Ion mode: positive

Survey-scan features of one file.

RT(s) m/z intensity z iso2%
345 229.140 1.5e1 - -
346 186.961 4.8e1 - -
346 112.964 1.1e1 - -
346 171.991 1.4e1 - -
348 236.952 9.1e0 - -
348 330.076 2.8e1 - -
348 111.983 2.8e1 - -
348 139.991 1.4e1 - -
348 154.997 1.3e1 - -
348 112.956 1.3e1 - -
349 159.965 1.2e1 - -
349 331.084 4.6e1 - -
349 666.230 1.8e1 - -
349 271.194 1.6e1 - -
350 114.969 1.3e1 - -
352 117.936 1.4e1 - -
353 776.203 9.1e0 - -
354 112.017 2.6e1 - -
354 100.509 1.5e1 - -
354 111.985 3.5e1 - -
354 115.964 2.8e1 - -
355 171.148 1.2e1 - -
355 241.886 9.1e0 - -
355 158.006 9.1e0 - -
356 139.038 3.8e1 - -
356 121.028 1.3e1 - -
357 1464.157 4.1e1 - -
358 717.208 1.8e1 - -
358 169.983 2.2e1 - -
359 186.957 4.4e1 - -
359 112.959 1.4e1 - -
360 687.182 1.8e1 - -
361 139.991 1.7e1 - -
362 186.959 4.1e1 - -
363 236.942 1.1e1 - -
363 159.968 1.0e1 - -
363 139.025 9.1e0 - -
364 469.117 2.7e1 - -
364 117.938 1.5e1 - -
365 775.203 3.8e1 - -
365 100.509 1.4e1 - -
365 765.232 1.0e1 - -
365 659.193 2.2e1 - -
366 156.972 1.9e1 - -
367 671.200 2.0e1 - -
367 169.978 1.9e1 - -
367 527.153 1.6e1 - -
367 303.883 1.0e1 - -
367 515.124 1.1e1 - -
367 102.013 9.1e0 - -
368 145.932 1.8e1 - -
368 112.964 1.8e1 - -
368 331.080 1.6e1 - -
371 114.972 1.1e1 - -
372 186.962 4.6e1 - -
372 145.939 1.1e1 - -
373 110.020 1.8e1 - -
375 801.247 1.4e1 - -
376 112.018 2.6e1 - -
376 158.003 1.5e1 - -
376 143.962 1.1e1 - -
377 111.521 1.0e1 - -
378 141.964 5.1e1 - -
378 690.210 1.5e1 - -
378 100.511 1.4e1 - -
378 159.970 1.1e1 - -
380 399.204 4.8e1 1 -
380 179.147 2.4e1 - -
380 301.256 1.7e1 - -
380 714.289 1.3e1 - -
381 156.966 1.4e1 - -
381 112.965 1.3e1 - -
381 117.962 9.5e0 - -
382 154.995 2.0e1 - -
383 159.972 9.1e0 - -
383 156.970 1.5e1 - -
384 478.158 1.0e1 - -
384 547.299 2.9e1 - -
384 158.006 1.1e1 - -
385 141.962 4.4e1 - -
385 778.241 3.4e1 - -
385 177.057 2.6e1 - -
386 556.160 2.6e1 - -
386 171.997 1.7e1 - -
386 824.305 1.6e1 - -
386 874.173 3.2e1 - -
386 169.980 1.3e1 - -
386 555.157 1.1e1 - -
387 145.931 1.0e1 - -
387 111.523 1.0e1 - -
387 269.144 2.1e1 - -
387 236.940 9.1e0 - -
388 729.205 3.4e1 - -
389 154.993 2.7e1 - -
389 158.004 1.6e1 - -
389 102.092 1.1e1 - -
389 258.888 1.0e1 - -
390 166.087 1.2e1 - -
393 159.963 9.6e0 - -
394 117.937 9.1e0 - -
